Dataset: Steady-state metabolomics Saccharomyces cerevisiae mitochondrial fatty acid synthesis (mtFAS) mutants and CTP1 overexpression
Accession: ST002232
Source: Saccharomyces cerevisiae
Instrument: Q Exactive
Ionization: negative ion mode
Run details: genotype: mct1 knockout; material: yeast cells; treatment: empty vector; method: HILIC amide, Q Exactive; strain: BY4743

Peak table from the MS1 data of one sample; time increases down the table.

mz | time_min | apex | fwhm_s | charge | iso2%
627.364 | 5.12 | 4.8e6 | 12 | - | -
114.937 | 5.13 | 2.7e6 | 2 | - | -
82.030 | 5.15 | 3.7e6 | 2 | - | -
134.865 | 5.15 | 1.7e7 | 1 | - | -
136.892 | 5.15 | 1.6e7 | 1 | - | -
135.045 | 5.15 | 1.6e7 | 17 | 1 | -
136.863 | 5.15 | 7.9e6 | 1 | - | -
123.902 | 5.15 | 7.2e6 | 3 | - | -
135.895 | 5.15 | 5.8e6 | 2 | - | -
223.798 | 5.15 | 4.7e6 | 1 | - | -
233.973 | 5.15 | 4.5e6 | 1 | - | -
243.135 | 5.15 | 4.2e6 | 2 | - | -
190.055 | 5.15 | 3.7e6 | 16 | - | -
221.801 | 5.15 | 3.6e6 | 1 | - | -
204.935 | 5.15 | 2.9e6 | 1 | - | -
135.971 | 5.15 | 2.7e6 | 1 | - | -
225.796 | 5.15 | 2.4e6 | 1 | - | -
106.045 | 5.16 | 5.3e6 | 2 | - | -
105.046 | 5.18 | 9.2e6 | 8 | - | -
81.046 | 5.18 | 2.7e6 | 15 | - | -
82.041 | 5.18 | 4.3e6 | 8 | - | -
133.041 | 5.18 | 3.8e6 | 4 | - | -
134.036 | 5.19 | 1.5e7 | 5 | - | -
131.041 | 5.19 | 2.9e6 | 1 | - | -
141.021 | 5.20 | 2.5e6 | 4 | - | -
82.030 | 5.22 | 5.2e6 | 4 | - | -
383.059 | 5.23 | 6.2e6 | 1 | - | -
133.041 | 5.23 | 3.9e6 | 2 | - | -
134.043 | 5.24 | 4.0e6 | 2 | - | -
383.059 | 5.25 | 5.2e6 | 1 | - | -
233.973 | 5.25 | 2.6e6 | 2 | - | -
132.868 | 5.26 | 9.9e6 | 1 | - | -
134.865 | 5.26 | 6.6e6 | 2 | - | -
136.892 | 5.26 | 6.1e6 | 2 | - | -
133.041 | 5.26 | 4.6e6 | 2 | - | -
82.030 | 5.26 | 4.2e6 | 2 | - | -
232.930 | 5.26 | 4.0e6 | 1 | - | -
106.045 | 5.26 | 3.8e6 | 1 | - | -
135.895 | 5.26 | 2.4e6 | 2 | - | -
136.863 | 5.26 | 2.4e6 | 3 | - | -
133.041 | 5.29 | 3.8e6 | 2 | - | -
132.868 | 5.29 | 1.1e7 | 1 | - | -
234.957 | 5.29 | 6.3e6 | 2 | - | -
134.865 | 5.29 | 6.0e6 | 1 | - | -
136.892 | 5.29 | 5.7e6 | 1 | - | -
279.039 | 5.29 | 5.3e6 | 3 | - | -
134.042 | 5.29 | 4.3e6 | 2 | - | -
82.030 | 5.29 | 4.0e6 | 2 | - | -
134.895 | 5.31 | 1.5e7 | 1 | - | -
105.046 | 5.32 | 8.8e6 | 10 | 1 | -
106.045 | 5.32 | 4.9e6 | 1 | - | -
82.041 | 5.32 | 4.5e6 | 4 | - | -
114.937 | 5.32 | 3.2e6 | 3 | - | -
81.046 | 5.32 | 3.0e6 | 1 | - | -
114.937 | 5.34 | 2.7e6 | 4 | - | -
552.331 | 5.37 | 1.0e7 | 6 | 1 | -
82.030 | 5.38 | 4.8e6 | 3 | - | -
82.041 | 5.38 | 4.2e6 | 4 | - | -
134.895 | 5.39 | 1.1e7 | 2 | - | -
82.030 | 5.39 | 5.5e6 | 1 | - | -
134.895 | 5.42 | 1.7e7 | 2 | - | -
116.929 | 5.42 | 1.1e7 | 38 | - | -
234.957 | 5.42 | 8.3e6 | 1 | - | -
132.868 | 5.42 | 7.9e6 | 2 | - | -
279.039 | 5.42 | 5.6e6 | 1 | - | -
136.892 | 5.42 | 4.9e6 | 2 | - | -
123.902 | 5.42 | 3.7e6 | 2 | - | -
133.052 | 5.45 | 1.2e7 | 3 | - | -
114.937 | 5.45 | 2.8e6 | 4 | - | -
124.016 | 5.45 | 2.4e6 | 2 | - | -
528.286 | 5.46 | 1.3e7 | 5 | - | -
530.283 | 5.46 | 4.9e6 | 2 | 1 | -
293.052 | 5.46 | 3.2e6 | 5 | - | -
90.010 | 5.47 | 1.7e7 | 3 | 1 | 7
134.036 | 5.47 | 1.6e7 | 18 | 1 | -
146.036 | 5.47 | 1.5e7 | 3 | - | -
133.052 | 5.47 | 1.4e7 | 2 | 1 | 37
107.025 | 5.47 | 9.0e6 | 16 | 1 | -
89.015 | 5.47 | 8.1e6 | 8 | - | -
119.025 | 5.47 | 7.3e6 | 3 | - | -
93.010 | 5.47 | 7.1e6 | 28 | - | -
147.032 | 5.47 | 6.2e6 | 8 | - | -
120.021 | 5.47 | 5.9e6 | 6 | - | -
159.032 | 5.47 | 5.6e6 | 3 | - | -
82.030 | 5.47 | 5.5e6 | 2 | - | -
143.037 | 5.47 | 5.2e6 | 8 | - | -
170.047 | 5.47 | 5.2e6 | 3 | - | -
200.058 | 5.47 | 4.9e6 | 8 | - | -
82.041 | 5.47 | 4.8e6 | 11 | - | -
108.021 | 5.47 | 4.8e6 | 8 | - | -
158.036 | 5.47 | 4.0e6 | 3 | - | -
99.020 | 5.47 | 3.3e6 | 6 | - | -
108.040 | 5.47 | 3.0e6 | 3 | - | -
104.026 | 5.47 | 2.9e6 | 5 | - | -
141.021 | 5.47 | 2.8e6 | 3 | - | -
144.044 | 5.47 | 2.7e6 | 8 | - | -
97.005 | 5.47 | 2.4e6 | 5 | - | -
82.030 | 5.49 | 4.0e6 | 4 | - | -
535.316 | 5.51 | 1.5e7 | 13 | - | -
243.062 | 5.51 | 9.2e6 | 21 | - | -
